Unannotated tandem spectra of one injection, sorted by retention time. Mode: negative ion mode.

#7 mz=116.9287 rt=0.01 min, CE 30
73.030 : 8, 99.926 : 23, 116.929 : 999

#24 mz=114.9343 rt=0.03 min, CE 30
42.370 : 34, 47.373 : 37, 56.351 : 32
76.787 : 34, 78.743 : 35, 114.934 : 999

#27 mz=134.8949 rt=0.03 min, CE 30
51.911 : 42, 134.895 : 999

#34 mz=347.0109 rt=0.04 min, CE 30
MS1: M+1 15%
51.099 : 842, 108.453 : 924, 174.390 : 846
212.745 : 837, 262.327 : 999

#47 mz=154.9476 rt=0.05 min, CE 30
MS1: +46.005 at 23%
78.878 : 188, 111.021 : 299, 136.909 : 167
154.948 : 999

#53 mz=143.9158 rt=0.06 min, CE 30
42.945 : 143, 99.926 : 999, 143.916 : 202

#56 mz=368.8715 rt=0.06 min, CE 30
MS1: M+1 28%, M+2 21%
81.258 : 140, 95.455 : 166, 102.152 : 117
110.485 : 132, 116.929 : 999, 156.272 : 135
173.046 : 138, 253.239 : 121

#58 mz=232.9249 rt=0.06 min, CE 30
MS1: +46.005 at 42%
77.916 : 212, 80.331 : 164, 133.814 : 149
214.916 : 444, 232.925 : 999

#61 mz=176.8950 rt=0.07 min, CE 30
44.998 : 94, 157.946 : 71, 159.029 : 109
176.895 : 999

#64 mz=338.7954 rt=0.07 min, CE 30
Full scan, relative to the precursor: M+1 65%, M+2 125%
320.788 : 346, 338.799 : 999

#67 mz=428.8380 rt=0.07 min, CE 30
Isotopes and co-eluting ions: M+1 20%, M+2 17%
116.929 : 999, 251.961 : 219, 291.106 : 229

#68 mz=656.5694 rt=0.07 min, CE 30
188.178 : 843, 201.257 : 935, 296.747 : 909
326.339 : 922, 530.223 : 999

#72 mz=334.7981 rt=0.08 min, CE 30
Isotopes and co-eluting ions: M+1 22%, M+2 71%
64.573 : 317, 86.399 : 340, 95.038 : 327
104.808 : 270, 230.490 : 356, 316.780 : 309
334.799 : 999

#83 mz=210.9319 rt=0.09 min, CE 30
58.095 : 914, 81.760 : 880, 102.858 : 999
112.610 : 921, 114.430 : 938, 124.093 : 851
142.937 : 961, 150.711 : 999, 162.769 : 876
168.322 : 960

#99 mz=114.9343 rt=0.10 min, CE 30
61.913 : 32, 71.761 : 29, 114.934 : 999

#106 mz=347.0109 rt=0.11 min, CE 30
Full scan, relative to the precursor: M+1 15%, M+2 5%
71.034 : 216, 98.064 : 208, 173.045 : 999
342.783 : 216

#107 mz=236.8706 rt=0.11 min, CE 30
61.122 : 88, 83.765 : 79, 90.807 : 90
98.369 : 85, 127.495 : 80, 236.871 : 999

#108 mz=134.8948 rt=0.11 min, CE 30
55.910 : 44, 134.895 : 999

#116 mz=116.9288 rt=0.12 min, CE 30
73.030 : 7, 99.926 : 19, 116.929 : 999

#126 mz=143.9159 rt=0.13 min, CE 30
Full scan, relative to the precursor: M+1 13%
55.019 : 35, 57.035 : 40, 82.030 : 28
99.926 : 999, 100.078 : 30, 100.927 : 25
113.026 : 25, 124.988 : 35, 143.916 : 299

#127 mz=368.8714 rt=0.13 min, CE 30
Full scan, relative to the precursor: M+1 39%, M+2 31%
63.246 : 685, 72.850 : 571, 98.908 : 606
116.928 : 999, 124.811 : 582, 147.588 : 572
168.903 : 583

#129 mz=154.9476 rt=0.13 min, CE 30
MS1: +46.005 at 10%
111.021 : 519, 154.948 : 999

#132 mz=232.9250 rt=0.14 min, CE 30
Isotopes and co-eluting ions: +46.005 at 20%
59.728 : 187, 80.846 : 200, 108.401 : 218
155.141 : 206, 214.915 : 595, 232.925 : 999

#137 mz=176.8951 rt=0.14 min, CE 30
40.605 : 244, 42.868 : 217, 52.878 : 196
56.285 : 231, 59.536 : 213, 59.678 : 241
60.970 : 258, 87.882 : 219, 162.595 : 286
176.894 : 999

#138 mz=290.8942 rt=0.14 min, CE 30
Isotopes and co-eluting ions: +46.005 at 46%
51.212 : 735, 110.345 : 776, 141.213 : 777
143.556 : 716, 281.060 : 999

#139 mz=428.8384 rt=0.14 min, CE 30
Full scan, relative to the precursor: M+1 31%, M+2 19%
59.699 : 134, 94.458 : 135, 116.929 : 999
137.704 : 137, 217.031 : 154, 254.098 : 147
423.567 : 163

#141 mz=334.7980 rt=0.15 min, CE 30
114.043 : 41, 124.007 : 39, 315.848 : 79
316.788 : 82, 334.799 : 999

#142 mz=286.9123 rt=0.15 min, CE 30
102.592 : 245, 124.439 : 234, 223.583 : 255
232.926 : 999, 284.242 : 242

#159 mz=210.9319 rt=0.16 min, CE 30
53.028 : 932, 61.510 : 752, 66.549 : 996
68.526 : 877, 103.533 : 999, 122.595 : 871
125.279 : 876, 133.944 : 834

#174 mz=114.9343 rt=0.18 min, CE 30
42.938 : 29, 69.069 : 28, 114.934 : 999

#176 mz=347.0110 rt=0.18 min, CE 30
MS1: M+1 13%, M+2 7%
50.916 : 159, 129.056 : 151, 173.046 : 999
185.917 : 187, 247.019 : 168

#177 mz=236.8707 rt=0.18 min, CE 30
71.135 : 82, 102.903 : 70, 218.862 : 86
236.870 : 999

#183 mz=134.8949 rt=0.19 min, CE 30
47.018 : 39, 88.879 : 44, 134.895 : 999

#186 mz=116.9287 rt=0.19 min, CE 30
73.030 : 7, 99.926 : 21, 116.929 : 999

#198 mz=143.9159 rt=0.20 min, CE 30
52.867 : 147, 99.926 : 999, 100.277 : 122
122.399 : 110, 137.252 : 157, 143.917 : 345

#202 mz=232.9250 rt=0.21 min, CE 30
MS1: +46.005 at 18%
60.076 : 182, 138.054 : 157, 214.916 : 425
232.925 : 999

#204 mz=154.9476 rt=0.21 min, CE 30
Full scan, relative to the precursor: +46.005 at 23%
41.268 : 152, 43.546 : 149, 47.969 : 143
52.546 : 178, 99.850 : 169, 111.021 : 225
120.627 : 156, 124.689 : 157, 154.948 : 999

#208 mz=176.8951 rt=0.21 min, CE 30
48.398 : 169, 74.361 : 163, 89.465 : 179
93.715 : 168, 96.344 : 173, 117.336 : 154
137.698 : 164, 166.376 : 188, 176.896 : 999

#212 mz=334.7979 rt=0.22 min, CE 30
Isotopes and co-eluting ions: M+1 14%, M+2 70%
109.019 : 205, 291.308 : 187, 316.787 : 228
334.798 : 999

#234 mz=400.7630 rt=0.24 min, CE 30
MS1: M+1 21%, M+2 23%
154.132 : 469, 381.755 : 607, 382.755 : 888
400.765 : 999

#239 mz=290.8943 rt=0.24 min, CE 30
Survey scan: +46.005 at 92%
50.431 : 857, 50.815 : 786, 51.144 : 942
70.747 : 870, 99.710 : 765, 101.682 : 841
116.070 : 878, 139.323 : 826, 212.591 : 999
221.574 : 765

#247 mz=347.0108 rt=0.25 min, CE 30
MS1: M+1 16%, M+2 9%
71.091 : 817, 71.096 : 830, 173.046 : 939
282.080 : 999, 317.213 : 973

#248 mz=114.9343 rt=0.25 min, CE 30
47.487 : 25, 49.996 : 25, 106.347 : 33
114.934 : 999

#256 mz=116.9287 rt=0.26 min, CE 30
73.030 : 8, 99.926 : 21, 116.929 : 999

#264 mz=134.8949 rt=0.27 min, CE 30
53.984 : 49, 95.640 : 50, 134.895 : 999

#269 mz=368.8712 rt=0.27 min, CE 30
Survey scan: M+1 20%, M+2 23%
50.040 : 461, 57.896 : 437, 116.929 : 999
155.019 : 501, 211.086 : 467, 269.749 : 638

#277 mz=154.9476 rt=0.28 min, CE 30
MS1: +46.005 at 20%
45.253 : 130, 53.568 : 111, 57.156 : 133
78.666 : 143, 88.383 : 136, 96.048 : 110
104.819 : 124, 106.425 : 128, 111.020 : 257
154.948 : 999

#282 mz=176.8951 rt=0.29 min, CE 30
46.524 : 147, 72.676 : 142, 86.865 : 140
114.267 : 131, 176.896 : 999

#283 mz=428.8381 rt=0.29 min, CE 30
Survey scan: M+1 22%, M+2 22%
56.151 : 171, 57.386 : 173, 91.974 : 244
116.929 : 999, 207.340 : 247

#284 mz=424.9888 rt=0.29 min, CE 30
64.054 : 355, 65.917 : 325, 173.046 : 999
201.039 : 352, 241.871 : 305, 341.809 : 332

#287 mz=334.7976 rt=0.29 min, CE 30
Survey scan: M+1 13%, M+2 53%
59.047 : 281, 134.908 : 259, 275.261 : 332
316.789 : 426, 334.798 : 999

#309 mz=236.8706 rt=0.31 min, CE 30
101.671 : 102, 102.986 : 89, 150.323 : 113
236.871 : 999

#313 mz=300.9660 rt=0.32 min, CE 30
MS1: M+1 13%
57.062 : 445, 87.989 : 401, 94.899 : 377
95.013 : 395, 100.934 : 505, 171.876 : 558
192.190 : 408, 214.966 : 704, 300.965 : 999

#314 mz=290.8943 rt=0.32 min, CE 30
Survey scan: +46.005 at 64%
75.535 : 966, 202.774 : 941, 218.131 : 999
277.295 : 835

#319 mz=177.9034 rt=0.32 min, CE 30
64.022 : 169, 101.901 : 186, 177.904 : 999

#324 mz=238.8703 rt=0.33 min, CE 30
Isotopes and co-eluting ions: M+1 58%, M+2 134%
237.871 : 259, 238.870 : 999, 238.899 : 68

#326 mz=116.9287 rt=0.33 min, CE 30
73.030 : 8, 99.926 : 20, 116.929 : 999

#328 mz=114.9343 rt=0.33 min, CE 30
60.080 : 31, 71.014 : 46, 71.050 : 36
82.940 : 31, 83.960 : 29, 101.859 : 36
114.934 : 999

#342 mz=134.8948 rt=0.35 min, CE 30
81.043 : 60, 101.983 : 59, 134.895 : 999

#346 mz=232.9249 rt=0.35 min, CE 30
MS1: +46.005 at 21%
147.190 : 24, 214.914 : 554, 215.914 : 36
232.925 : 999

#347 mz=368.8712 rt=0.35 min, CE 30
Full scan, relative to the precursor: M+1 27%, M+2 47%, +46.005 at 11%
71.809 : 779, 87.589 : 999, 106.138 : 695
128.270 : 804, 187.001 : 859

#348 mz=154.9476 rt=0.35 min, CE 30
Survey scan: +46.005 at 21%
96.961 : 136, 111.020 : 314, 127.941 : 171
154.948 : 999

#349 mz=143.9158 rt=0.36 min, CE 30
99.926 : 999, 106.876 : 109, 143.916 : 285

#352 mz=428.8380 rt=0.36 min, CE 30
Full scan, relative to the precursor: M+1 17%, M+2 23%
51.611 : 166, 60.821 : 177, 86.644 : 208
116.928 : 999, 296.279 : 203, 310.013 : 200

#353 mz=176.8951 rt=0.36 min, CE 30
43.927 : 212, 160.883 : 192, 174.969 : 181
176.895 : 999

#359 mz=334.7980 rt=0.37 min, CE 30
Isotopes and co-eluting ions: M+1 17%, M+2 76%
50.067 : 254, 53.085 : 320, 221.143 : 316
334.799 : 999

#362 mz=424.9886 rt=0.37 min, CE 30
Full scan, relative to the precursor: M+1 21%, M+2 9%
173.046 : 999, 225.083 : 341, 382.097 : 355
402.808 : 318

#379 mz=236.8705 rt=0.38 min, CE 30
56.228 : 94, 75.906 : 113, 126.497 : 103
148.119 : 100, 236.871 : 999

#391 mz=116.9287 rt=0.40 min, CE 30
73.030 : 7, 99.926 : 18, 116.929 : 999

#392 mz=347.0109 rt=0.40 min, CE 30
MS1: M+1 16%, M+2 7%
59.030 : 857, 142.151 : 999, 173.047 : 950
180.114 : 839, 198.138 : 828, 204.993 : 851
246.101 : 924, 281.072 : 948, 291.698 : 892
326.301 : 910

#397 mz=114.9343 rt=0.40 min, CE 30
42.308 : 29, 65.302 : 30, 65.669 : 34
114.934 : 999

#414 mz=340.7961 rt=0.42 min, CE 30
145.911 : 169, 190.222 : 123, 322.788 : 260
340.797 : 999

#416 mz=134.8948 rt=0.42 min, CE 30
134.047 : 163, 134.895 : 999, 135.032 : 69
135.046 : 29

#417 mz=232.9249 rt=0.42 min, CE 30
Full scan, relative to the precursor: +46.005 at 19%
55.926 : 125, 78.019 : 118, 214.915 : 495
232.926 : 999

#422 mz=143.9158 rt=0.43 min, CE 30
99.926 : 999, 124.988 : 133, 143.917 : 290

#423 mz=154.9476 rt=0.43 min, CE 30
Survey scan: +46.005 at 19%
47.996 : 175, 59.047 : 190, 70.897 : 153
111.021 : 340, 154.948 : 999

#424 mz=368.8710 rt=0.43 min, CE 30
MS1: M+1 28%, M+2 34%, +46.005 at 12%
70.794 : 999, 88.044 : 846, 125.502 : 788
126.309 : 887

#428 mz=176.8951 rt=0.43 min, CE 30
50.635 : 276, 54.230 : 330, 107.695 : 296
119.693 : 279, 121.963 : 290, 176.895 : 999

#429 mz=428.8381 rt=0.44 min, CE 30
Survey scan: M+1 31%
60.377 : 182, 66.622 : 182, 71.837 : 170
92.140 : 213, 115.604 : 211, 116.928 : 999
169.559 : 232, 321.926 : 189, 398.472 : 205

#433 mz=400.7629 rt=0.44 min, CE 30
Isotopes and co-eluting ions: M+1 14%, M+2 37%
54.911 : 670, 74.037 : 710, 199.973 : 613
400.764 : 999

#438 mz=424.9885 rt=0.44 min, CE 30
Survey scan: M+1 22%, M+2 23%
81.374 : 239, 85.297 : 248, 173.046 : 999
201.042 : 314, 302.894 : 248

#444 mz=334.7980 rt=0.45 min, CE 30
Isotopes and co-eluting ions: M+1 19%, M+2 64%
170.650 : 296, 192.078 : 246, 334.800 : 999

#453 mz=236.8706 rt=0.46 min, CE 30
50.621 : 107, 57.316 : 97, 139.238 : 100
147.675 : 105, 218.860 : 140, 236.871 : 999

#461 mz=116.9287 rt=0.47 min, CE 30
73.030 : 8, 99.926 : 19, 116.929 : 999

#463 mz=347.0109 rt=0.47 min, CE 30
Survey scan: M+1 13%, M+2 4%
52.933 : 724, 167.934 : 722, 173.046 : 999
245.008 : 730

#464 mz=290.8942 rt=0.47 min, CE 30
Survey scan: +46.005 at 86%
55.618 : 831, 57.154 : 999, 118.738 : 772
193.342 : 967, 242.120 : 810

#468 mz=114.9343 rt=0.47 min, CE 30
78.117 : 33, 97.582 : 38, 114.934 : 999

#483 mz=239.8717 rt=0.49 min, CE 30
110.929 : 92, 221.862 : 141, 239.872 : 999

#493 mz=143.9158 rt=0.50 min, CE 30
49.016 : 100, 99.926 : 999, 110.065 : 96
143.916 : 335

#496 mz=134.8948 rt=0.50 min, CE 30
85.109 : 12, 134.895 : 999

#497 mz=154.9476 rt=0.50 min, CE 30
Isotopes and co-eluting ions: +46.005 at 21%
96.961 : 167, 111.021 : 294, 120.981 : 152
154.948 : 999

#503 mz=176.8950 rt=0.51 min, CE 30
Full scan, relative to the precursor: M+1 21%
47.158 : 158, 50.411 : 185, 135.652 : 186
159.030 : 216, 176.895 : 999

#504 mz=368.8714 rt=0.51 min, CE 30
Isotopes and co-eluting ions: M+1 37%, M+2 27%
61.285 : 999, 148.215 : 971, 256.030 : 835
326.644 : 870, 360.604 : 976

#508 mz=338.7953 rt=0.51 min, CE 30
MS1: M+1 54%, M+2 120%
159.151 : 211, 253.004 : 253, 320.787 : 349
338.798 : 999

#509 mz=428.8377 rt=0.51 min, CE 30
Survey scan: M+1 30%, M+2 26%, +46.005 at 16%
63.693 : 192, 66.512 : 224, 88.074 : 210
116.929 : 999, 134.654 : 253, 346.499 : 215

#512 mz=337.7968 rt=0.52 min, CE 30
91.823 : 379, 95.144 : 298, 96.618 : 313
172.340 : 337, 201.041 : 496, 337.798 : 999

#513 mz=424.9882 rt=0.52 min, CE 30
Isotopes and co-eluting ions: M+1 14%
61.056 : 254, 94.091 : 253, 98.024 : 254
103.951 : 271, 173.046 : 999

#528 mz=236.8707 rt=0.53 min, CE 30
66.895 : 102, 152.173 : 79, 218.861 : 115
236.871 : 999

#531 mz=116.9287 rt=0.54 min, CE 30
73.030 : 7, 99.926 : 22, 116.929 : 999

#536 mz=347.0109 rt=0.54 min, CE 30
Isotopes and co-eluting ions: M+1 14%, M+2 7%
84.321 : 98, 129.056 : 176, 173.046 : 999

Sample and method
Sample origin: Chryseobacterium timonianum
MS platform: Thermo Orbitrap Exploris 120
Method: negative ion mode
Strain: isolate G5
Material: sterilized milk culture
Treatment: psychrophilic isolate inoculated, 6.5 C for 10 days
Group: psychrophile
This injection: chromatography: Reversed phase; ACQUITY UPLC HSS T3 (150 x 2.1mm,1.8um)
Dataset: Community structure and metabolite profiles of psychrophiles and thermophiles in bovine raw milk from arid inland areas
